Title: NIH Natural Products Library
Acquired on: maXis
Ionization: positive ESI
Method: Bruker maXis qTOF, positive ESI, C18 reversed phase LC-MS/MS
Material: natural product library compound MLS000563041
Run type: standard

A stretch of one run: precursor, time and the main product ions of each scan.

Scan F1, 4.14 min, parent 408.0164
#mz	Intensity
103.0549	12
111.9497	7
116.0723	8
123.8911	9
146.0232	36
150.1395	9
163.0511	19
164.0609	10
165.0566	7
185.0697	9
194.0876	9
204.0798	8
214.8854	10
221.0822	8
235.0726	10
237.1093	8
246.0645	7
247.0862	9
248.0847	8
248.8761	7
264.9133	10
265.0963	100
266.1026	32
277.0876	8
305.0207	8
306.0399	9
308.9961	7
387.0635	9

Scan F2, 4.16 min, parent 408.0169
#mz	Intensity
103.0543	21
104.0599	5
116.0732	8
120.0481	5
131.0519	5
145.0364	4
145.0645	4
146.0238	61
147.0254	11
163.0499	39
165.1232	5
180.0120	4
186.9700	5
193.0410	5
194.0932	10
229.9893	5
242.1590	4
247.0865	10
248.0982	5
265.0985	100
266.1024	10
267.0964	6
275.0747	7
290.8951	5
293.0479	5
293.0852	6
330.1053	5
369.0703	5

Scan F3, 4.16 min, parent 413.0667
#mz	Intensity
115.0968	4
129.0715	4
146.0610	4
154.0817	4
164.0508	4
165.0542	4
179.8598	5
185.1023	4
213.0861	7
214.0957	4
231.0711	4
232.2131	5
235.9983	4
241.0860	100
242.0858	16
243.0941	7
256.0259	5
256.1056	6
257.0939	4
265.0981	4
266.1037	4
282.1100	8
283.0954	9
284.1013	6
325.9672	5
326.1379	38
327.1451	4
380.1137	5

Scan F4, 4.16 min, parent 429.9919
#mz	Intensity
109.0766	32
109.1021	25
126.0583	29
132.0426	22
139.0584	33
146.0273	22
163.0632	29
189.8137	36
192.0637	34
192.0992	26
220.0865	31
230.8140	25
235.0575	28
237.1493	22
244.9078	40
250.0926	39
257.9147	32
265.0993	26
278.0842	100
313.2053	23
314.0230	32
315.0644	25
333.0840	35
334.0841	31
342.1646	22
342.4261	31
405.1169	22
418.9574	23

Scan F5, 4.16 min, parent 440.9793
#mz	Intensity
98.0960	10
108.9878	9
109.0148	13
121.0280	9
122.0307	11
132.0174	11
132.0403	10
133.0378	13
134.0305	10
134.0697	10
135.0347	10
137.0234	11
149.0199	17
150.0323	10
161.0375	12
163.0405	22
178.0269	19
187.1932	13
193.0496	100
194.0517	20
195.0677	9
222.9153	12
278.0925	12
308.8424	9
329.9969	11
377.9786	9
381.0805	11
393.2594	12

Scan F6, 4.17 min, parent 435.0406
#mz	Intensity
107.0455	87
107.0599	85
119.0589	67
149.0637	83
163.0708	76
171.0787	100
192.0689	59
193.0521	76
211.0315	54
218.0099	65
222.0277	78
235.0605	69
261.0405	63
263.8520	54
277.0447	65
278.0797	96
279.0840	89
280.0808	67
292.9933	67
301.0090	59
325.0407	57
329.1622	83
341.1640	74
344.0005	70
369.0626	61
371.2644	54
420.0540	59
433.2747	61

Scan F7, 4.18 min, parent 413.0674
#mz	Intensity
114.0929	8
185.0965	5
213.0901	15
241.0857	100
242.0874	18
255.1018	17
282.1124	14
283.0945	7
326.1390	61
327.1390	9

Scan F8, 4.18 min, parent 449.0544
#mz	Intensity
118.0621	9
119.0733	44
133.0746	100
134.0824	21
136.0961	9
146.0595	27
147.0647	11
147.0875	12
173.8230	10
176.0938	26
177.1020	11
183.1122	11
189.1618	12
226.0674	9
244.9359	11
257.0876	14
275.0179	12
279.0926	10
323.0311	11
341.2487	12
350.8785	9
362.8417	13
370.0691	10
388.0631	10
388.0993	13
391.2966	12
394.1837	12
435.1703	9

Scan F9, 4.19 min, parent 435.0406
#mz	Intensity
107.0612	81
120.0404	78
140.0601	78
149.0735	72
154.9874	79
157.0033	62
167.0341	84
167.0701	84
189.0988	76
192.0524	71
215.0404	100
225.8281	86
245.0450	84
278.0850	76
302.9979	64
304.0486	71
306.0891	98
317.1558	91
323.1133	64
332.8631	79
338.9584	78
355.1640	69
355.3028	97
369.1049	66
381.1004	64
387.0836	71
397.9982	76
433.2743	69

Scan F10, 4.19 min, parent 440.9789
#mz	Intensity
107.0600	24
121.0259	26
125.9799	24
137.0987	30
143.0056	27
151.0850	38
161.8153	36
179.0014	22
191.0443	45
191.0718	24
192.8144	40
193.0498	100
194.0573	60
219.0633	28
234.1370	22
246.1366	23
247.9635	29
265.1048	23
274.1077	24
276.0784	25
277.0780	23
281.9527	24
324.0406	22
332.1445	23
366.1322	28
371.0307	23
405.0811	22
434.2366	34

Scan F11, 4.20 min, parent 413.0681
#mz	Intensity
213.0908	9
241.0870	100
242.0891	19
255.1019	7
282.1142	4
283.0974	9
326.1386	33
327.1422	6

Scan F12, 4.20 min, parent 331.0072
#mz	Intensity
102.0372	3
105.0342	5
130.0293	30
146.0259	4
185.0689	8
192.0649	4
194.0637	4
221.0722	18
249.0662	100
250.0691	18
314.0981	5

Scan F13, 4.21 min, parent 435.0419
#mz	Intensity
107.0586	55
121.0785	63
135.0534	47
153.0535	58
172.0043	59
187.0437	53
189.9703	60
214.1076	57
251.2086	54
278.0729	49
301.1060	51
305.0823	100
311.0503	67
316.1573	66
330.2432	49
331.1122	64
334.0518	74
338.0578	70
350.0554	47
366.0870	50
370.0179	53
371.0655	62
381.1165	70
388.0948	63
402.1066	47
413.0475	55
433.2504	53
433.2794	64

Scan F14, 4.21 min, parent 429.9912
#mz	Intensity
105.0351	29
121.0917	38
138.0511	38
163.0456	35
213.0973	34
219.0104	30
234.0793	35
241.0913	100
242.0943	28
265.0912	60
266.0878	32
275.1369	31
276.0819	28
278.0099	31
289.0924	53
307.0406	40
315.0753	28
328.8594	28
331.1371	58
331.9018	55
332.7508	42
333.0829	74
343.0455	28
348.1700	33
352.0504	28
369.0631	36
378.3507	31
403.1649	28

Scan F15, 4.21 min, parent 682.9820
#mz	Intensity
199.0885	8
240.9808	11
264.1660	12
267.3359	15
293.1641	9
312.0479	13
331.1146	12
353.1007	100
353.8020	11
353.9987	7
354.1068	32
360.0797	7
369.0287	8
369.0725	9
371.1078	7
389.0717	7
405.0894	13
430.1283	9
435.2008	12
446.1584	12
447.4541	10
472.0670	11
481.9909	15
485.9490	10
492.9456	8
528.5366	12
548.0872	8
617.3258	8

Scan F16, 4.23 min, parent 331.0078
#mz	Intensity
105.0327	11
121.0321	4
130.0298	26
131.0298	4
146.0243	6
147.0309	5
166.0608	4
178.0573	3
185.0691	6
186.0705	4
221.0706	14
222.0780	4
233.0732	4
247.0805	3
248.0855	5
249.0653	100
250.0704	16
251.0766	3
286.1030	3

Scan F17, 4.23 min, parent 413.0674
#mz	Intensity
114.0913	7
210.8352	3
213.0915	13
214.0987	4
221.9153	3
222.2564	3
241.0863	100
242.0871	18
246.1306	4
255.1001	10
282.1112	5
283.0960	18
284.1007	6
285.1031	3
311.8124	3
326.1369	46
327.1394	16

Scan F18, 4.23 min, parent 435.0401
#mz	Intensity
97.9286	67
135.9175	100
153.0600	84
162.9745	83
172.0356	66
189.0826	64
217.7927	64
219.0045	74
220.0543	71
229.1061	74
240.0147	84
245.0452	69
250.0742	60
279.0894	69
301.9805	83
303.0466	72
308.0738	93
325.0412	76
336.0774	83
347.1309	67
349.0730	83
355.0105	64
355.9861	91
367.1462	86
369.0746	84
405.0854	74
413.2134	81
433.2587	84

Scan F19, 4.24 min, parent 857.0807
#mz	Intensity
256.1154	3
275.1798	4
307.9131	3
336.3328	3
353.0906	3
354.1747	3
407.4523	3
430.1407	4
431.1471	4
431.2042	21
432.1420	4
432.2080	19
433.2106	5
433.2900	4
434.9257	3
435.1869	100
436.1952	29
437.1935	3
438.0901	5
445.1836	3
447.1006	3
452.1353	3
462.0709	3
479.1680	3

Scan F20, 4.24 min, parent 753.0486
#mz	Intensity
96.0704	5
109.0752	6
119.0615	9
120.0471	4
121.0807	4
149.0720	15
150.0765	7
151.0900	4
155.0618	4
175.8970	5
183.8240	4
231.0654	4
331.1010	4
334.8671	5
343.0381	4
355.1318	20
363.9156	4
366.8755	4
367.1302	96
368.1304	20
369.1290	6
417.0861	4
422.7346	4
423.1933	100
423.3176	4
424.1907	23
425.1952	6
505.1410	4

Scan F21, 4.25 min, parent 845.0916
#mz	Intensity
109.0769	3
149.0691	5
355.1291	7
367.1287	94
368.1320	28
369.1312	4
423.1907	100
424.1932	36
425.1945	5

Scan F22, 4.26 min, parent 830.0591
#mz	Intensity
116.0735	15
117.0807	12
127.0387	9
146.0199	9
163.0531	10
192.8721	9
207.7682	12
208.1269	10
247.1176	10
259.0695	10
265.0981	82
265.1853	9
266.1008	24
274.8326	10
293.0932	100
294.0910	16
314.9650	13
367.1259	21
368.1394	18
406.1163	13
408.1536	21
411.8662	9
423.1859	31
423.2276	10
424.1983	10
638.0870	10
695.8836	10
730.3047	10

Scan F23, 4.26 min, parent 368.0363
#mz	Intensity
96.0794	20
97.9697	14
111.0753	17
119.0718	13
119.0870	12
121.9273	14
132.0482	22
133.0460	15
146.0240	100
146.0585	40
148.0253	12
148.0741	15
159.0923	19
160.0750	61
161.0828	33
172.0758	41
174.0900	46
179.0571	15
189.1028	34
190.0604	13
190.0905	16
191.1149	21
195.1147	13
199.1105	14
217.0972	90
218.0963	30
231.0648	15
336.1323	72

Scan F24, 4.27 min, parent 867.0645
#mz	Intensity
445.1710	100
446.1735	20
447.1773	11

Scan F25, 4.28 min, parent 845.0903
#mz	Intensity
119.0613	4
123.9441	3
149.0679	10
150.0771	4
168.1235	3
244.2816	3
259.0682	4
355.1255	10
356.1238	4
367.1280	81
368.1286	25
368.1698	3
369.1315	6
416.6743	3
423.1898	100
424.1914	36
425.1945	4

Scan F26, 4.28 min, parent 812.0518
#mz	Intensity
213.0987	11
390.1409	100
391.1452	28
392.1462	7

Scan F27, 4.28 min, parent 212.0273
#mz	Intensity
107.0604	100
108.0546	19
108.9315	18
115.0517	22
117.0666	19
118.0770	36
119.0453	42
120.0445	30
121.0290	26
134.0721	20
144.0519	16
147.0428	24
148.0591	19
149.0658	24
150.0564	21
151.0381	24
152.0451	24
161.0487	25
163.0761	23
175.0407	22
175.0817	13
176.0416	23
177.0545	25
179.0329	24
189.0628	32
189.8792	30
190.0593	20
191.0692	16

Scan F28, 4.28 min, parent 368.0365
#mz	Intensity
101.0069	17
106.0683	15
109.1060	20
133.0530	19
134.0602	31
144.0806	20
145.0522	24
146.0233	76
146.0566	34
147.0225	30
154.0691	19
158.0600	18
159.0702	32
160.0761	79
161.0799	18
170.0697	16
174.0938	96
175.0896	16
184.9341	16
189.1018	26
191.1169	23
211.0918	16
217.0983	100
219.0863	16
235.1102	18
336.0762	19
336.1352	68
337.1438	21

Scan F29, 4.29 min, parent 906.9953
#mz	Intensity
154.0913	9
155.0588	14
169.0579	10
227.9470	9
326.6964	12
390.1664	12
423.1920	14
429.0451	35
429.1121	9
430.0585	21
431.0520	26
442.7792	14
446.1590	14
485.1102	23
485.1798	100
486.1153	15
486.1841	10
487.1123	14
487.1844	38
488.0512	9
489.1599	11
489.1951	10
516.6782	10
530.1421	11
562.7098	10
611.2859	14
640.6681	12
760.0702	9

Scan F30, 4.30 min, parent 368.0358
#mz	Intensity
129.0716	7
130.0694	8
132.0457	9
132.0795	7
133.0512	12
134.0592	13
146.0228	100
146.0585	41
147.0258	18
147.0662	11
148.0775	25
154.0668	12
159.0655	17
160.0752	63
161.0771	18
172.0777	26
173.0818	9
174.0908	42
189.0767	10
189.1029	43
190.1055	11
191.1143	19
217.0978	85
235.1224	7
239.0471	8
267.1207	7
336.1342	54
337.1352	10

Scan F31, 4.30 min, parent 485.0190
#mz	Intensity
101.9553	6
107.0587	6
123.1368	6
124.9523	6
135.0901	6
155.0499	42
156.0528	10
157.0428	23
169.0528	100
170.0552	14
170.9640	6
171.0486	47
172.0476	7
182.0391	19
184.0374	11
194.8200	7
212.0721	25
213.0701	10
214.0683	14
215.0693	5
240.9216	6
244.0597	6
372.7459	6
381.8305	6
429.1125	21
429.2897	9
431.1158	7
443.4669	7

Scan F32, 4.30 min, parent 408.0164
#mz	Intensity
103.0526	10
104.0561	5
116.0715	11
146.0249	22
146.0753	4
146.8943	5
147.0203	6
148.0980	5
153.0950	4
157.1453	4
163.0480	13
196.9261	4
222.0882	7
226.0522	5
232.0795	4
237.0956	6
246.7800	4
247.0865	4
252.1459	4
264.2011	4
265.0974	100
266.0678	5
266.0969	22
266.1457	5
275.0704	8
275.0968	4
293.0933	7
297.0029	5

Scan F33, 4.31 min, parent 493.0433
#mz	Intensity
103.0545	15
112.0719	31
119.0893	12
130.0868	31
146.0246	40
146.0464	16
148.0327	11
163.0428	22
164.0507	23
192.0688	12
194.0959	11
201.1200	25
207.0488	13
212.0793	15
218.9982	16
220.0451	14
238.0142	12
241.1503	15
265.0960	100
266.0986	11
266.8280	11
277.1307	14
278.0857	14
286.9035	18
288.0505	12
294.0875	13
446.1071	11
491.3224	18

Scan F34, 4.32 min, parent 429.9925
#mz	Intensity
138.0523	100
140.9565	50
146.0252	57
147.0295	40
152.8760	48
159.1904	37
167.0315	37
194.1126	54
201.8951	50
219.0720	40
229.9742	65
246.8802	44
265.0965	46
266.0979	55
267.0916	37
268.0988	44
269.8733	34
271.0811	41
279.0988	36
288.0816	53
315.0678	50
333.0829	65
334.0841	41
350.9939	54
352.1433	47
380.1564	36
387.0872	44
413.0551	54

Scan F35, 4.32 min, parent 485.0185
#mz	Intensity
120.0774	18
120.9820	20
132.0815	18
155.0514	40
157.0475	34
160.0302	20
161.0995	21
169.0531	100
170.0581	33
170.8496	23
170.9173	27
171.0475	54
172.0484	23
182.0349	62
183.0609	23
187.0462	18
211.0486	18
211.0666	19
212.0719	56
213.0713	23
215.0665	19
252.7215	18
340.0804	20
356.0650	18
372.8768	18
429.1124	25
430.1187	21
482.2656	20

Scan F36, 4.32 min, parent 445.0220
#mz	Intensity
195.0288	46
216.1244	100
241.0824	100
252.9779	74
298.9338	87
331.1404	81
350.0363	59
350.8746	54
352.9094	56

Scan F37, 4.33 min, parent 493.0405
#mz	Intensity
112.0778	22
115.1329	21
130.0845	48
145.0332	19
145.8494	21
146.0239	17
147.0271	36
155.0071	16
163.0495	40
184.0856	17
218.1156	17
235.0758	15
237.0206	39
241.1544	24
254.7600	24
255.0397	17
255.0778	21
264.9588	18
265.0952	100
266.0997	72
267.1078	16
278.0693	19
285.1464	15
293.0906	29
294.0948	16
339.0718	24
359.8262	25
379.0789	16

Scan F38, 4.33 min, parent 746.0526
#mz	Intensity
213.1382	12
255.0365	11
273.1791	21
274.1075	16
290.0403	14
324.0726	11
324.1181	100
325.1278	13
326.7366	7
327.1756	14
397.9741	11
402.8528	9
452.1083	8
464.8468	9
477.8352	14
498.0308	23
501.1180	13
513.7698	6
538.1514	11
586.8393	12
587.0225	10
618.7500	13
625.1230	14
641.1128	8
665.1963	7

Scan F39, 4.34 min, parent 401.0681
#mz	Intensity
126.0944	13
130.0808	10
132.9980	12
157.0606	8
161.1046	10
174.0592	5
189.0945	22
191.9641	12
199.0714	16
206.1393	12
213.1444	11
216.0074	10
217.0857	100
217.1149	12
218.0912	10
218.9306	9
219.0956	10
231.0953	21
231.1175	13
232.1070	10
259.0942	11
259.1980	8
260.0951	10
265.0949	8
274.0943	11
324.1121	9
325.1269	11
399.3133	9

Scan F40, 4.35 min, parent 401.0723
#mz	Intensity
98.0663	9
118.9612	8
126.0958	10
126.1230	6
133.0713	7
141.0628	7
143.1173	9
146.0368	8
158.0748	6
159.0723	8
161.0186	12
161.0868	6
163.1114	7
174.0632	8
180.0359	8
189.0935	13
192.0632	6
217.0847	100
218.0877	27
219.0962	14
231.1044	20
245.0478	6
257.9624	7
259.0344	7
259.1000	35
260.1004	6
260.1225	10
262.0477	6

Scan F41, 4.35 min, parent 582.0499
#mz	Intensity
101.9895	42
109.0428	46
160.0337	69
187.0542	44
198.0700	37
203.0758	63
226.0671	48
236.0852	40
237.0786	39
237.1013	41
248.0866	37
257.1767	46
258.0888	100
259.0926	39
349.1392	37
349.8350	38
359.1278	55
359.9165	39
395.0925	43
396.1241	48
397.1167	38
410.1335	59
438.1194	57
495.1761	96
495.3292	37
496.1756	37
498.2170	37
516.1949	38

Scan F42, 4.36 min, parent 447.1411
#mz	Intensity
154.0371	81
162.8065	55
171.0499	69
202.0561	48
210.1158	55
217.8833	48
253.2563	67
254.0488	59
262.0896	90
274.1666	48
276.1078	41
279.9374	83
288.2025	31
311.9629	66
312.8776	40
315.0782	45
361.1220	53
365.1080	71
371.9777	74
390.3045	67
402.9563	9
403.9037	59
416.5083	47
428.2638	100
445.1449	48

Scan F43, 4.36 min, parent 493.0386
#mz	Intensity
130.0932	43
145.1842	37
160.0351	35
175.0135	38
195.0064	50
200.9966	45
226.0897	45
237.0155	37
240.0605	39
241.1668	58
247.8504	43
255.0331	37
263.1411	47
265.0935	78
266.1045	100
275.0802	44
286.0812	49
288.0607	39
294.0877	40
326.9342	62
346.2038	37
355.9741	59
359.2485	75
365.1460	40
371.0647	35
395.4526	41
436.1251	37
491.3242	82

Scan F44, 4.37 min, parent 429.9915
#mz	Intensity
102.9626	28
103.0548	23
138.0500	81
146.0238	47
163.0583	24
164.0532	29
185.0284	30
200.9994	26
229.9650	27
255.0395	28
256.0353	28
261.0828	52
262.0854	25
265.0962	100
266.0952	43
270.0758	34
272.9355	25
279.0963	66
285.1058	24
287.0775	33
290.0808	26
299.1367	26
307.0771	26
315.0762	59
333.0195	25
333.0818	68
334.0763	27
346.1300	50

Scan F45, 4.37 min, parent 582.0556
#mz	Intensity
164.0532	26
169.0791	29
175.0477	31
213.9674	29
218.0920	29
236.0887	55
237.0602	31
237.0983	28
238.0940	25
240.9865	28
248.1105	41
268.9943	26
276.0912	26
280.1872	44
282.1696	34
324.1184	67
359.8637	31
377.1121	36
395.1162	100
396.1180	36
434.1862	26
438.1361	47
462.9945	28
464.1062	27
495.1770	78
496.1820	49
536.0523	25
580.3590	26

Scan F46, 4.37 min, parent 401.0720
#mz	Intensity
102.0558	5
115.0517	27
132.0813	42
145.1075	41
172.0378	42
189.0904	20
203.0986	35
217.0851	100
218.0845	31
218.8627	14
219.0895	29
219.1337	12
231.1026	42
239.8755	27
259.0954	42
265.0882	41
277.0544	23
303.0911	32
324.1046	28
339.8783	11
341.2409	40
372.0084	25
378.0635	13
382.8617	31

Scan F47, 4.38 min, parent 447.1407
#mz	Intensity
177.0521	49
211.8040	49
220.9230	100
234.8743	68
239.0747	81
274.1172	87
311.0707	85
320.0934	81
334.0838	60
339.6582	32
356.3948	89
375.2978	77
405.2088	66
411.9997	49
421.5070	40
423.0489	49

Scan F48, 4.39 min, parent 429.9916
#mz	Intensity
97.9974	23
103.0495	25
124.8432	22
138.0549	48
146.0254	22
163.0478	23
185.0372	27
205.0775	23
210.0898	20
222.0779	23
237.0129	22
242.0567	25
255.0181	23
261.0853	21
265.1001	100
267.0946	26
268.1006	54
272.0320	22
279.0910	42
287.0891	42
288.0809	24
291.1971	23
303.1084	28
315.0762	39
333.0846	65
342.1570	27
343.0005	22
346.1344	49

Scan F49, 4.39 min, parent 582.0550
#mz	Intensity
100.0730	35
129.9806	36
160.0502	42
175.0419	32
187.0978	32
193.0685	39
198.0685	32
201.0240	33
202.0448	32
214.1171	35
219.0865	33
235.0695	56
236.0845	58
237.0905	49
248.0905	33
254.0605	32
258.0862	79
277.0842	40
325.0871	35
341.1049	39
395.1186	80
438.1190	69
439.1219	75
444.0789	34
458.7304	38
495.1831	100
497.1851	45
580.2762	35

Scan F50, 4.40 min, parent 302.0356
#mz	Intensity
101.9413	38
115.0581	36
119.8768	58
119.9400	13
130.0852	47
141.8842	59
144.0593	14
158.0698	54
165.1563	53
170.2076	42
175.0722	36
203.0692	100
204.0698	39
214.9525	47
231.1012	51
243.7596	6
245.0914	43
248.0290	50
248.9043	16
255.0426	51
257.0937	46
262.0413	34

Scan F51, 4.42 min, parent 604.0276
#mz	Intensity
126.0885	68
211.8330	37
242.0491	68
299.0508	58
339.1230	63
358.0388	40
367.1414	100
369.1389	61
370.8310	40
378.0598	56
382.2430	38
386.1518	46
407.1142	59
409.1648	35
417.3375	63
419.8417	43
423.8026	37
433.7884	52
462.1600	59
474.1052	38
486.1808	48
491.2715	57
503.1918	52
551.2874	44
563.1357	39
600.3190	38
601.6559	54
602.3640	47
